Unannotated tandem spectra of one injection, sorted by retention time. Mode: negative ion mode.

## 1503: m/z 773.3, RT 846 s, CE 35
357.3 | 7; 413.1 | 13; 441.1 | 16; 461.4 | 30; 564.5 | 17; 591.7 | 11; 592.5 | 39; 599.2 | 55; 657.3 | 10; 658.5 | 57; 666.5 | 26; 710.2 | 100; 754.5 | 43; 755.2 | 15

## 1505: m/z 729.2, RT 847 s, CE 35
223.0 | 6; 325.1 | 5; 385.3 | 100; 386.1 | 41; 387.0 | 19; 389.4 | 5; 392.2 | 5; 447.2 | 9; 466.0 | 5; 511.4 | 9; 512.5 | 7; 521.4 | 3; 548.2 | 11; 557.9 | 8; 568.3 | 3; 639.1 | 5; 665.3 | 8; 669.3 | 15; 678.4 | 6; 683.1 | 9; 684.6 | 5; 708.3 | 36; 709.4 | 9

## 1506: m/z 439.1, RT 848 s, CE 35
160.9 | 42; 169.0 | 21; 178.9 | 19; 221.0 | 4; 259.1 | 92; 277.1 | 30; 323.3 | 12; 341.2 | 100; 348.6 | 12; 374.4 | 5; 379.1 | 7; 392.0 | 4; 393.2 | 11; 396.2 | 3; 421.2 | 70

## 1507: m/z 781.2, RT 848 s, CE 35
264.3 | 16; 386.4 | 14; 437.3 | 70; 438.3 | 100; 514.5 | 72; 559.7 | 17; 634.4 | 13; 653.4 | 35; 692.3 | 19; 707.0 | 64; 728.9 | 17; 737.1 | 38; 743.9 | 10; 762.3 | 100; 763.3 | 24

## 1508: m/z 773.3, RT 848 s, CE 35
283.0 | 46; 403.6 | 33; 430.0 | 13; 431.0 | 100; 568.7 | 27; 596.4 | 28; 611.2 | 21; 656.3 | 73; 729.5 | 30; 754.4 | 50

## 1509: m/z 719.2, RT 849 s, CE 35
244.2 | 17; 275.6 | 18; 377.1 | 40; 378.1 | 7; 379.1 | 100; 416.2 | 7; 431.0 | 18; 436.3 | 21; 439.2 | 11; 469.0 | 34; 503.3 | 6; 529.1 | 15; 539.1 | 15; 566.2 | 7; 573.1 | 45; 615.3 | 21; 616.3 | 23; 623.7 | 25; 630.7 | 22; 635.8 | 7; 649.5 | 7; 684.3 | 34; 685.2 | 17; 688.3 | 67; 702.3 | 27; 703.2 | 72

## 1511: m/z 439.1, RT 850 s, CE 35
143.1 | 4; 160.9 | 3; 179.1 | 17; 243.4 | 6; 250.8 | 4; 259.0 | 76; 262.7 | 11; 277.0 | 64; 281.2 | 5; 307.3 | 13; 323.2 | 7; 341.2 | 100; 379.1 | 7; 393.1 | 9; 394.1 | 7; 395.2 | 7; 418.2 | 4; 421.2 | 40

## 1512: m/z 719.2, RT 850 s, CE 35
305.0 | 3; 341.3 | 10; 359.1 | 7; 375.2 | 4; 376.1 | 31; 377.3 | 100; 527.6 | 4; 556.5 | 25; 574.1 | 11; 575.2 | 4; 579.4 | 31; 610.9 | 11; 629.3 | 4; 645.6 | 17; 658.5 | 37; 673.2 | 3; 700.7 | 13

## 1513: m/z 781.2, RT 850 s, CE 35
273.2 | 7; 354.1 | 14; 387.4 | 6; 439.2 | 46; 508.3 | 100; 541.5 | 6; 559.3 | 40; 560.1 | 27; 633.2 | 9; 651.9 | 9; 660.2 | 17; 666.6 | 36; 707.4 | 7; 721.0 | 7; 735.2 | 11; 744.6 | 12; 750.5 | 8; 760.6 | 36; 762.8 | 11; 763.5 | 15

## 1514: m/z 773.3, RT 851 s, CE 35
339.1 | 42; 541.5 | 29; 592.8 | 69; 642.0 | 45; 656.8 | 32; 657.7 | 78; 729.7 | 62; 744.4 | 27; 754.5 | 100; 755.5 | 25; 756.5 | 30

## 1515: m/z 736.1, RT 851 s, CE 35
274.0 | 3; 334.1 | 4; 394.1 | 10; 412.2 | 3; 454.1 | 100; 514.1 | 4; 556.1 | 21; 574.1 | 48; 676.2 | 29

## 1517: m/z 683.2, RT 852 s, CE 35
341.1 | 100

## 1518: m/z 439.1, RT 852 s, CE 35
133.0 | 5; 161.0 | 12; 179.1 | 15; 215.2 | 4; 221.3 | 5; 259.0 | 100; 277.2 | 31; 341.3 | 60; 348.3 | 6; 379.2 | 9; 391.9 | 3; 403.4 | 15; 409.4 | 3; 421.2 | 60

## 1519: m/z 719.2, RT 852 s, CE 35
272.0 | 3; 332.4 | 4; 341.2 | 3; 376.1 | 8; 377.2 | 100; 436.0 | 4; 448.4 | 4; 454.5 | 3; 527.2 | 21; 538.2 | 4; 556.0 | 9; 556.9 | 6; 611.3 | 5; 627.8 | 7; 629.1 | 3; 630.4 | 4; 640.3 | 6; 658.4 | 18; 701.2 | 8

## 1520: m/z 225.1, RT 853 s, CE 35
165.0 | 5; 178.9 | 100; 207.1 | 6

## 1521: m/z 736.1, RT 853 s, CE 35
394.1 | 9; 454.1 | 100; 514.1 | 5; 556.3 | 23; 574.2 | 46; 616.2 | 3; 676.3 | 28

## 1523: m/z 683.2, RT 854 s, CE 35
341.1 | 100; 665.1 | 3

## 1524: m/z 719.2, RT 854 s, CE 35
275.1 | 6; 341.4 | 4; 375.3 | 7; 376.3 | 16; 377.3 | 100; 454.2 | 6; 467.0 | 4; 485.2 | 5; 492.4 | 11; 527.4 | 7; 539.2 | 13; 547.4 | 14; 557.4 | 8; 604.4 | 3; 620.5 | 4; 628.2 | 6; 629.6 | 15; 658.1 | 17; 659.2 | 3; 683.0 | 3

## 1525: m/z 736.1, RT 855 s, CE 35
394.1 | 11; 412.2 | 3; 454.1 | 100; 484.2 | 4; 514.2 | 4; 556.2 | 22; 574.1 | 47; 616.1 | 3; 676.3 | 29

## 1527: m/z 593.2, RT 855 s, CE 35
178.9 | 5; 251.2 | 93; 323.0 | 7; 341.1 | 43; 424.9 | 12; 443.0 | 7; 502.6 | 11; 503.2 | 100; 574.2 | 3

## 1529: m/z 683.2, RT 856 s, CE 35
341.1 | 100; 665.3 | 3

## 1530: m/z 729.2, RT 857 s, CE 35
225.1 | 44; 251.2 | 50; 335.1 | 14; 366.4 | 29; 386.2 | 50; 387.3 | 100; 388.0 | 41; 432.0 | 15; 494.4 | 15; 565.4 | 66; 631.6 | 16; 641.3 | 19; 670.3 | 38; 684.2 | 39; 685.0 | 63; 686.6 | 76; 709.3 | 75; 710.6 | 65; 711.4 | 46

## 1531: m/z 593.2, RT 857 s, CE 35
179.0 | 7; 251.1 | 74; 323.2 | 6; 341.1 | 44; 425.0 | 11; 443.1 | 4; 503.1 | 100

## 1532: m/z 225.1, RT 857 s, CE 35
165.0 | 4; 179.0 | 100; 207.2 | 7

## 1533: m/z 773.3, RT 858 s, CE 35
520.8 | 26; 564.2 | 40; 573.4 | 17; 611.8 | 67; 641.6 | 100; 665.7 | 25; 676.2 | 76; 683.8 | 45; 685.4 | 20; 757.5 | 82

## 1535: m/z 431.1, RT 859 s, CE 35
161.1 | 5; 341.2 | 100

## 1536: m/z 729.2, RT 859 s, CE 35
238.0 | 48; 333.2 | 29; 385.2 | 100; 386.3 | 84; 387.2 | 83; 388.2 | 50; 512.2 | 42; 513.7 | 24; 540.4 | 15; 545.2 | 23; 567.8 | 68; 568.5 | 22; 596.3 | 26; 626.3 | 32; 666.3 | 57; 670.2 | 12; 681.2 | 15; 686.6 | 12; 694.2 | 31; 710.3 | 26

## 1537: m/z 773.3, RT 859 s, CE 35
432.0 | 27; 522.2 | 35; 534.3 | 75; 551.2 | 37; 730.7 | 34; 757.2 | 100

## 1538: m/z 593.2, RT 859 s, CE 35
178.9 | 9; 251.2 | 60; 323.1 | 4; 341.1 | 34; 424.9 | 16; 442.8 | 4; 503.1 | 100

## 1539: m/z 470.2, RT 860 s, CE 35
161.0 | 10; 179.0 | 6; 341.1 | 100

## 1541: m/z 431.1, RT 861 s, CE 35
160.9 | 4; 341.1 | 100

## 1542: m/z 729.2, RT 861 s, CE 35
251.0 | 20; 369.3 | 12; 385.1 | 100; 387.3 | 43; 471.2 | 19; 489.4 | 14; 508.1 | 10; 512.6 | 9; 570.7 | 13; 610.8 | 23; 639.3 | 7; 640.2 | 7; 685.4 | 8; 707.6 | 32; 709.3 | 30; 711.1 | 42; 712.1 | 20

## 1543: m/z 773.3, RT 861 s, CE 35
298.2 | 59; 642.4 | 100

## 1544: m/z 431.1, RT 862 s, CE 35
161.0 | 4; 341.3 | 42; 342.2 | 100; 343.2 | 54

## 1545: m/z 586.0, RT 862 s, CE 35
191.1 | 3; 199.9 | 35; 244.1 | 4; 262.1 | 4; 285.9 | 4; 288.1 | 3; 303.9 | 100; 315.9 | 10; 334.0 | 17; 378.1 | 7; 385.4 | 5; 395.4 | 9; 396.2 | 66; 406.0 | 43; 412.2 | 7; 424.1 | 26; 436.3 | 4; 452.1 | 59; 466.1 | 10; 482.1 | 54; 496.1 | 13; 498.0 | 23; 526.0 | 45; 542.3 | 70; 568.1 | 47

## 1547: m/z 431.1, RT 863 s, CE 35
161.1 | 5; 341.2 | 100

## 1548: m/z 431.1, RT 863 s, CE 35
161.1 | 4; 341.3 | 44; 342.2 | 100; 343.2 | 52

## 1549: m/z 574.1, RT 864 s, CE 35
394.1 | 7; 412.1 | 8; 424.2 | 6; 454.0 | 41; 466.3 | 13; 484.0 | 100; 514.1 | 18; 544.1 | 4

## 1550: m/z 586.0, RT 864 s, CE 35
199.9 | 42; 286.0 | 7; 304.0 | 100; 315.9 | 7; 334.1 | 18; 376.1 | 3; 378.2 | 12; 395.2 | 9; 396.2 | 67; 406.1 | 34; 412.3 | 7; 424.0 | 34; 436.2 | 5; 452.1 | 62; 465.9 | 4; 482.2 | 56; 495.4 | 4; 496.2 | 9; 498.2 | 22; 526.0 | 46; 542.4 | 84; 568.2 | 39

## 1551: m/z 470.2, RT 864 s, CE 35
161.0 | 5; 341.1 | 100

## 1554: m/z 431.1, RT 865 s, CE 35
341.1 | 100

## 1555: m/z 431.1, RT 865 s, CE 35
161.1 | 5; 341.2 | 38; 342.1 | 100; 343.1 | 64

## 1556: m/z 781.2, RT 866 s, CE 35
632.4 | 13; 675.9 | 4; 764.4 | 100

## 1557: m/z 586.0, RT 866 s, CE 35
191.0 | 5; 200.0 | 32; 258.1 | 4; 286.1 | 4; 302.0 | 3; 304.0 | 100; 316.0 | 8; 334.0 | 15; 376.2 | 3; 378.1 | 10; 396.0 | 62; 406.1 | 33; 424.1 | 27; 436.3 | 4; 452.2 | 64; 466.0 | 7; 482.1 | 49; 496.1 | 14; 498.1 | 23; 524.4 | 3; 526.0 | 50; 542.3 | 83; 568.2 | 31; 569.2 | 4

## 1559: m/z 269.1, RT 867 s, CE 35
88.9 | 50; 161.0 | 7; 179.0 | 100

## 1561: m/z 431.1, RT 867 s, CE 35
161.0 | 3; 341.1 | 100; 342.2 | 20

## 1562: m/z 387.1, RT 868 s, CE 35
341.2 | 100

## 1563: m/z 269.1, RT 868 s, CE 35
88.9 | 33; 90.0 | 11; 119.9 | 5; 144.0 | 3; 162.1 | 8; 179.0 | 57; 180.0 | 100; 212.1 | 6; 223.5 | 5; 226.0 | 20; 240.3 | 4; 242.6 | 30; 252.4 | 4

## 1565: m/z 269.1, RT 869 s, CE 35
88.9 | 45; 161.0 | 6; 179.0 | 100

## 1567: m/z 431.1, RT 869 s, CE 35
161.1 | 3; 341.2 | 100; 342.3 | 5

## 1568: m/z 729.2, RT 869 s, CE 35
237.0 | 4; 325.3 | 21; 325.9 | 11; 351.0 | 27; 356.9 | 16; 368.8 | 5; 385.2 | 87; 386.3 | 100; 387.2 | 80; 476.9 | 25; 512.7 | 34; 515.2 | 4; 565.2 | 7; 566.1 | 15; 590.5 | 17; 596.6 | 8; 601.7 | 4; 637.2 | 4; 649.6 | 10; 669.2 | 20; 679.9 | 27; 683.2 | 24; 698.5 | 29; 707.9 | 21; 709.3 | 24

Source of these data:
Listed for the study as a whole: food metagenome, blank sample
Mass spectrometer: LTQ-FT (Thermo Fisher Scientific)
Sample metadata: organism: food metagenome; food: Lactic acid bacteria beverages
Study: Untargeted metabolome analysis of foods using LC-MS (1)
